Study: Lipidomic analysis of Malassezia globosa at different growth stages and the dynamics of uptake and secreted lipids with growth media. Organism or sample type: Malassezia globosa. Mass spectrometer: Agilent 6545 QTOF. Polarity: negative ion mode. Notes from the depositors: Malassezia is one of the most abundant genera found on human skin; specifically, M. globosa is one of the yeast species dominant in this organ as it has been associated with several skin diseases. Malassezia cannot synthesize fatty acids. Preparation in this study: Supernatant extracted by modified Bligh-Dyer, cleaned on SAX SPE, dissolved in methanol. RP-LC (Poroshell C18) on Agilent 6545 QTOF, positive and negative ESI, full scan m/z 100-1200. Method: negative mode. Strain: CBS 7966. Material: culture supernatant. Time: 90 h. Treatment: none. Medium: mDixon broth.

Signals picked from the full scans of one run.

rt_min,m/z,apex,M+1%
20.48,1493.313,1.3e3,-
20.49,415.320,1.7e3,-
20.49,297.048,1.2e3,-
20.49,413.309,1.1e3,42
20.50,340.205,1.1e3,-
20.50,490.315,1.2e3,-
20.51,461.329,1.2e3,-
20.51,162.007,9.9e2,-
20.52,543.317,1.0e3,-
20.54,444.354,1.1e3,-
20.55,157.014,1.6e3,-
20.55,105.017,1.5e3,-
20.55,203.000,1.1e3,-
20.56,239.060,2.8e3,-
20.56,313.079,2.6e3,32
20.56,783.564,1.1e3,-
20.56,946.697,1.0e3,72
20.57,232.013,2.0e3,-
20.57,291.052,1.1e3,-
20.57,1685.391,1.1e3,111
20.58,233.009,2.3e3,-
20.58,204.001,1.8e3,-
20.58,1687.393,1.7e3,73
20.58,290.055,1.6e3,-
20.58,115.002,1.5e3,-
20.58,457.300,1.5e3,-
20.58,429.267,1.1e3,-
20.58,204.997,2.7e3,-
20.58,261.004,1.0e3,-
20.58,453.289,9.6e2,-
20.59,187.004,2.7e3,-
20.59,945.200,1.4e3,78
20.59,415.309,1.3e3,-
20.59,186.007,1.8e3,-
20.59,191.000,1.3e3,-
20.59,260.008,1.0e3,-
20.59,275.057,9.5e2,-
20.60,149.008,9.9e2,-
20.60,755.532,9.8e2,-
20.60,219.049,2.5e3,-
20.61,444.320,1.1e3,-
20.67,134.865,1.1e3,-
20.72,1175.779,1.3e3,-
20.74,170.834,9.7e2,-
20.75,415.308,1.2e3,-
20.76,490.323,9.6e2,-
20.78,559.331,1.1e3,-
20.80,559.321,9.8e2,-
20.83,461.331,1.1e3,-
20.85,982.990,1.3e3,-
20.88,118.997,1.4e3,-
20.89,128.997,1.6e3,-
20.89,725.644,1.0e3,-
20.91,337.206,2.1e3,-
20.91,501.307,1.0e3,-
20.95,128.999,1.0e3,-
20.98,146.012,1.2e3,-
20.98,175.873,9.5e2,-
20.99,558.331,1.1e3,-
21.01,462.314,1.4e3,-
21.02,747.619,1.0e3,-
21.02,559.327,1.0e3,-
21.04,205.014,2.1e3,-
21.04,247.060,1.2e3,-
21.04,1597.381,1.1e3,104
21.04,490.324,9.9e2,-
21.05,162.007,1.1e3,-
21.05,248.972,1.0e3,-
21.05,415.306,9.8e2,-
21.05,143.902,2.6e3,-
21.05,163.003,1.5e3,-
21.05,218.928,1.4e3,-
21.07,415.319,2.0e3,-
21.07,461.330,1.2e3,-
21.08,235.023,1.0e3,-
21.09,490.316,1.1e3,-
21.10,139.007,1.5e3,-
21.10,128.999,1.0e3,-
21.10,532.320,1.0e3,-
21.11,429.268,9.4e2,-
21.12,415.316,1.4e3,-
21.12,769.621,1.0e3,-
21.13,531.318,2.1e3,-
21.14,157.013,1.3e3,-
21.14,149.007,9.6e2,-
21.15,313.079,2.1e3,-
21.15,204.018,1.4e3,-
21.15,371.067,1.2e3,-
21.15,132.013,1.8e3,-
21.15,297.048,1.5e3,-
21.16,1453.338,2.0e3,144
21.16,429.304,1.4e3,37
21.17,165.041,2.6e3,-
21.17,1567.331,1.7e3,106
21.17,104.997,1.6e3,-
21.17,1456.336,2.7e3,63
21.17,116.928,1.6e3,-
21.18,756.628,1.2e3,-
21.19,240.059,1.0e3,-
21.19,224.029,9.7e2,-
21.19,501.307,1.1e3,-
21.20,157.011,1.1e3,-
21.21,530.320,1.5e3,-
21.21,460.315,2.0e3,-
21.22,335.013,1.0e3,-
21.23,513.329,1.1e3,-
21.24,149.006,1.5e3,-
21.24,203.016,1.4e3,-
21.24,157.016,1.1e3,-
21.25,202.019,1.3e3,-
21.25,142.925,1.1e3,-
21.25,559.328,1.0e3,-
21.25,235.023,9.4e2,-
21.25,146.012,1.5e3,-
21.26,147.008,1.4e3,-
21.27,191.016,1.6e3,-
21.28,490.312,9.4e2,-
21.29,825.630,1.2e3,-
21.29,234.026,1.2e3,-
21.29,102.005,1.1e3,-
21.31,558.331,9.6e2,-
21.33,447.315,1.6e3,-
21.33,157.012,1.3e3,-
21.34,458.319,1.3e3,-
21.34,223.029,2.7e3,-
21.34,157.014,1.2e3,-
21.35,115.001,1.7e3,-
21.35,527.449,1.6e3,46
21.35,501.363,1.3e3,39
21.35,233.009,2.6e3,-
21.35,413.309,1.7e3,-
21.35,313.079,1.6e3,-
21.35,202.999,1.2e3,-
21.36,261.004,2.0e3,-
21.36,487.363,1.8e3,-
21.36,566.382,1.8e3,46
21.36,105.017,1.6e3,-
21.36,191.000,1.4e3,-
21.36,428.273,1.3e3,-
21.36,371.067,1.3e3,-
21.36,260.007,1.2e3,-
21.36,274.060,1.2e3,-
21.36,763.600,9.9e2,-
21.36,232.013,1.9e3,-
21.36,416.325,1.8e3,-
21.36,461.330,1.2e3,-
21.37,204.000,2.6e3,-
21.37,165.041,2.3e3,-
21.37,291.051,2.0e3,-
21.37,113.003,1.6e3,-
21.37,313.218,1.5e3,-
21.37,129.003,1.1e3,-
21.37,185.010,1.0e3,-
21.37,187.003,2.7e3,-
21.37,458.305,2.2e3,-
21.37,762.602,1.9e3,61
21.37,415.317,1.6e3,-
21.37,453.290,1.4e3,-
21.37,1455.334,1.2e3,84
21.37,104.021,1.2e3,-
21.38,456.303,2.0e3,-
21.38,399.312,1.1e3,-
21.38,275.057,9.9e2,-
21.39,145.049,1.7e3,-
21.39,418.327,1.7e3,-
21.39,218.052,1.7e3,-
21.39,186.007,2.2e3,-
21.39,248.973,1.3e3,-
21.39,813.601,1.2e3,60
21.40,205.052,1.1e3,-
21.40,290.055,1.6e3,-
21.40,163.004,1.0e3,-
21.42,161.005,1.1e3,-
21.45,1028.871,9.7e2,-
21.49,1175.779,1.3e3,-
21.50,542.320,1.3e3,-
21.52,116.928,1.9e3,-
21.55,128.998,1.5e3,-
21.57,490.318,1.2e3,-
21.58,134.865,1.2e3,-
21.60,713.623,9.5e2,-
21.60,513.328,1.2e3,-
21.62,415.320,2.0e3,-
21.62,326.189,1.3e3,-
21.62,443.319,1.1e3,-
21.64,219.029,9.8e2,-
21.65,163.003,1.6e3,-
21.65,501.306,1.1e3,-
21.66,461.331,1.1e3,-
21.66,593.131,1.1e3,-
21.67,429.268,1.0e3,-
21.68,247.062,9.8e2,-
21.68,313.079,1.7e3,33
21.69,203.016,1.3e3,-
21.70,165.041,2.3e3,-
21.70,241.059,1.1e3,-
21.70,240.060,1.1e3,-
21.70,1836.432,9.6e2,78
21.71,175.003,2.1e3,-
21.71,143.901,2.0e3,-
